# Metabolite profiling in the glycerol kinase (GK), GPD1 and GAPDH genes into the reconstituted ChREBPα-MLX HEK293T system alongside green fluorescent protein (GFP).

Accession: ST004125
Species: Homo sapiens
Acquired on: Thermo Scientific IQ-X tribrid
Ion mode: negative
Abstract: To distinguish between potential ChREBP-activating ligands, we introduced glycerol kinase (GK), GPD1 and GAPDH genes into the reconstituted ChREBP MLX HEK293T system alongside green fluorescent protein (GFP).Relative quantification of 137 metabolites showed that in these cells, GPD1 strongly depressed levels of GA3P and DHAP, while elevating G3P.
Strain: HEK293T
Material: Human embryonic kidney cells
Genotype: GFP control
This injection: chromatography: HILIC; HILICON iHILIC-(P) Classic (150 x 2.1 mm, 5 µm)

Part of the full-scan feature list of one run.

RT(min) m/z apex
11.58 89.021 2.2e4
11.61 342.044 6.5e4
11.61 129.039 3.0e4
11.61 107.522 2.4e4
11.61 320.080 2.4e4
11.61 84.009 2.3e4
11.61 210.992 2.3e4
11.61 320.033 2.0e4
11.61 717.042 1.9e4
11.63 110.025 1.6e5
11.63 679.087 1.5e5
11.63 641.131 1.4e5
11.63 128.527 1.3e5
11.63 358.018 1.2e5
11.63 146.046 1.2e5
11.63 284.041 9.3e4
11.63 172.061 8.3e4
11.63 173.009 7.8e4
11.63 663.112 7.1e4
11.63 157.062 6.5e4
11.63 419.987 5.2e4
11.63 137.533 4.4e4
11.63 80.015 4.0e4
11.63 196.061 4.0e4
11.63 75.513 3.7e4
11.63 80.017 3.2e4
11.63 75.514 2.9e4
11.63 258.062 2.5e4
11.63 424.036 2.3e4
11.63 150.522 2.3e4
11.63 586.217 2.1e4
11.63 701.068 2.0e4
11.63 380.029 1.9e4
11.63 129.029 1.3e4
11.63 665.089 1.2e4
11.66 302.025 1.9e4
11.68 395.973 1.3e4
11.73 272.150 1.3e4
11.76 208.934 7.7e4
11.76 126.031 4.9e4
